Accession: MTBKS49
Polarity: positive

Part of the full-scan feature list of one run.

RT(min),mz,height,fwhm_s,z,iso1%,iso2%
0.75,111.010,4.9e2,6,-,-,-
0.75,112.006,4.8e2,6,-,-,-
0.75,239.965,2.9e2,6,-,-,-
0.75,146.165,2.2e2,5,-,-,-
0.75,151.035,2.1e2,6,-,-,-
0.75,110.317,1.8e2,4,-,-,-
0.75,110.262,1.7e2,4,-,-,-
0.75,478.823,1.6e2,4,-,-,-
0.75,670.822,1.6e2,4,-,-,-
0.76,182.959,8.7e2,5,-,-,-
0.76,223.986,6.9e2,5,-,-,-
0.76,183.962,3.1e2,5,-,-,-
0.76,225.986,2.9e2,6,1,18,-
0.76,224.989,2.8e2,5,-,-,-
0.76,218.909,1.6e2,6,-,-,-
0.77,578.794,1.9e2,3,-,-,-
0.79,450.821,4.5e2,3,-,-,-
0.79,320.862,1.4e3,3,1,22,45
0.79,550.761,9.4e2,2,1,10,37
0.79,534.784,4.8e2,2,-,-,-
0.79,236.903,2.6e2,2,-,-,-
0.79,916.615,1.4e2,2,-,-,-
0.80,122.922,1.0e3,2,-,-,-
0.80,338.840,6.0e2,2,-,-,-
0.81,208.972,2.5e2,2,-,-,-
0.82,139.913,1.6e3,3,-,-,-
0.82,141.913,2.6e2,3,-,-,-
0.82,296.063,2.0e2,2,-,-,-
0.82,1010.525,1.5e2,3,-,-,-
0.83,240.863,1.2e3,3,-,-,-
0.83,606.703,5.4e2,3,-,-,-
0.83,644.670,5.2e2,3,-,-,-
0.83,505.752,4.5e2,3,-,-,-
0.83,707.656,4.4e2,2,-,-,-
0.83,543.715,4.2e2,3,-,-,-
0.83,646.669,2.7e2,3,-,-,-
0.83,590.728,2.6e2,4,-,-,-
0.83,691.683,2.6e2,3,-,-,-
0.83,628.697,2.2e2,4,-,-,-
0.83,608.702,2.2e2,3,-,-,-
0.83,792.634,2.1e2,3,-,-,-
0.83,489.775,1.7e2,3,-,-,-
0.83,693.681,1.7e2,2,-,-,-
0.83,507.752,1.5e2,4,-,-,-
0.83,911.562,1.4e2,2,-,-,-
0.83,175.118,1.4e2,2,-,-,-
0.84,404.801,3.1e2,4,-,-,-
0.85,104.101,8.8e2,8,-,-,-
0.85,130.048,3.1e2,10,-,-,-
0.85,148.059,3.2e2,10,-,-,-
0.86,219.024,1.7e2,5,-,-,-
0.88,455.113,5.0e2,3,-,-,-
0.89,353.081,3.3e2,3,-,-,-
0.91,381.071,2.4e3,6,-,-,-
0.91,383.073,3.9e2,6,-,-,-
0.91,365.101,2.0e2,6,-,-,-
0.92,543.128,1.4e3,7,1,23,15
0.92,513.965,7.8e2,5,1,16,31
0.92,263.012,7.2e2,7,-,-,-
0.92,499.953,2.2e2,3,-,-,-
0.94,346.045,1.6e2,4,-,-,-
0.95,308.087,6.6e2,6,-,-,-
0.95,277.030,3.8e2,6,-,-,-
0.96,118.085,3.2e2,4,-,-,-
0.98,396.051,7.7e2,6,1,22,23
0.98,476.006,4.9e2,6,1,21,-
0.98,196.044,4.8e2,6,1,13,-
0.98,358.096,4.6e2,5,1,16,13
0.98,836.092,2.7e2,4,1,35,62
0.98,116.069,2.6e2,6,-,-,-
0.98,818.119,2.4e2,4,1,42,39
0.98,968.981,1.6e2,5,1,46,82
0.98,462.018,1.5e2,3,-,-,-
0.99,802.144,1.3e2,4,1,74,77
1.00,493.972,1.9e2,6,1,28,49
1.17,324.967,4.3e2,4,1,12,42
1.17,231.972,2.7e2,10,-,-,-
1.17,236.953,1.7e2,11,1,11,-
1.18,229.967,1.4e2,10,-,-,-
1.18,233.968,1.4e2,11,-,-,-
1.25,141.958,2.5e2,64,1,13,-
1.30,118.084,4.8e2,4,1,9,-
1.31,479.956,2.0e2,3,1,27,57
1.41,143.958,4.5e2,107,1,7,-
1.44,140.995,1.6e2,72,-,-,-
1.44,101.965,1.5e2,62,-,-,-
1.45,308.082,1.7e3,9,-,-,-
1.45,310.086,2.0e2,9,1,15,-
1.45,179.048,1.6e2,9,-,-,-
1.45,309.090,3.7e2,9,-,-,-
1.50,186.976,1.6e2,22,-,-,-
1.51,186.978,1.5e2,13,-,-,-
1.56,196.045,2.3e2,6,-,-,-
1.56,358.096,1.6e2,6,1,23,16
1.56,494.971,1.4e2,5,-,-,-
1.57,493.972,7.3e2,6,1,18,55
1.57,491.974,2.2e2,6,1,22,-
1.57,411.006,2.1e2,9,-,-,-
1.62,211.962,1.6e2,12,-,-,-
1.63,213.961,6.1e2,12,1,12,-
